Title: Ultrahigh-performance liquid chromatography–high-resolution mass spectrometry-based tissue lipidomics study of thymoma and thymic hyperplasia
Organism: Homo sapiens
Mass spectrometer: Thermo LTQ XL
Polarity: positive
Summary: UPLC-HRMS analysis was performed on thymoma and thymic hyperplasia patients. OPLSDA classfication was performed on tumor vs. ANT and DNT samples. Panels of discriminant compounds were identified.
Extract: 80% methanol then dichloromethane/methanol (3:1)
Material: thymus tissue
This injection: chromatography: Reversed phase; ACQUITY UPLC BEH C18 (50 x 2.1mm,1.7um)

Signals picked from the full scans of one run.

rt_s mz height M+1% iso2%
655 430.397 2.9e3 - -
656 186.149 3.2e3 - -
656 302.306 2.8e3 - -
657 592.565 1.7e4 37 -
657 200.035 7.2e3 - -
657 789.645 6.4e3 - -
657 385.360 4.9e3 - -
657 800.132 4.0e3 - -
657 331.340 3.7e3 - -
657 117.138 3.7e3 - -
657 637.623 2.8e3 - -
658 789.590 4.9e3 - -
658 141.138 3.4e3 - -
658 182.165 3.2e3 - -
658 774.628 3.0e3 - -
659 352.321 2.9e3 - -
660 429.510 4.1e3 - -
660 788.541 3.7e3 - -
660 128.070 3.2e3 - -
661 685.210 3.3e3 - -
662 198.167 9.5e3 - -
662 437.345 9.1e3 - -
662 744.563 5.4e3 - -
662 118.122 3.1e3 - -
662 284.295 2.8e3 - -
665 789.663 4.6e3 - -
665 638.560 4.4e3 - -
666 338.321 3.9e3 - -
667 338.327 6.8e3 - -
667 200.031 5.0e3 - -
668 102.126 8.5e3 - -
670 385.343 5.2e3 - -
673 644.597 3.1e3 54 -
674 778.573 1.4e4 48 -
674 863.851 3.5e3 62 -
674 146.081 2.8e3 - -
677 814.631 4.0e4 40 -
677 384.364 5.8e3 - -
677 429.540 3.7e3 - -
677 384.380 3.4e3 - -
677 966.461 3.2e3 - -
677 384.314 3.2e3 - -
677 139.058 3.0e3 - -
678 429.394 1.0e4 - -
679 384.356 1.5e4 28 -
679 384.337 1.2e4 - -
679 231.116 5.6e3 - -
679 100.075 4.2e3 - -
679 429.532 3.4e3 - -
679 270.207 3.3e3 - -
679 430.420 2.9e3 - -
680 300.202 3.2e3 - -
681 756.580 3.9e3 - -
682 429.430 3.1e3 - -
683 338.329 5.7e3 - -
683 158.118 3.6e3 - -
683 339.330 3.1e3 - -
683 146.117 2.8e3 - -
684 754.574 4.1e4 41 -
684 429.416 1.2e4 - -
684 810.612 3.6e3 - -
684 768.689 3.0e3 - -
685 102.129 8.0e3 - -
685 429.372 4.3e3 - -
685 663.452 3.1e3 - -
688 198.166 8.3e3 - -
688 338.334 6.5e3 - -
688 728.576 4.1e3 - -
688 180.081 3.8e3 - -
689 796.595 4.6e3 - -
689 187.047 3.8e3 - -
689 429.527 3.2e3 - -
690 100.112 6.6e3 - -
690 453.387 3.1e3 - -
691 333.335 2.8e3 - -
692 200.033 5.6e3 - -
692 767.698 3.0e3 - -
694 429.372 3.3e3 - -
695 587.547 3.8e3 - -
695 113.071 3.3e3 - -
697 200.036 4.8e3 - -
697 800.124 3.5e3 - -
697 966.449 2.8e3 - -
698 429.418 1.2e4 - -
698 384.336 9.9e3 42 -
698 429.390 7.0e3 - -
698 716.558 4.9e3 57 -
698 770.614 4.5e3 - -
698 362.151 3.1e3 - -
698 455.420 2.8e3 - -
700 338.322 3.7e3 - -
701 772.583 3.8e3 - -
701 384.313 3.0e3 - -
701 239.147 2.9e3 - -
702 198.166 8.2e3 - -
702 384.370 4.8e3 - -
702 429.535 3.8e3 - -
702 388.254 3.6e3 - -
702 181.102 2.8e3 - -
703 768.551 4.9e3 - -
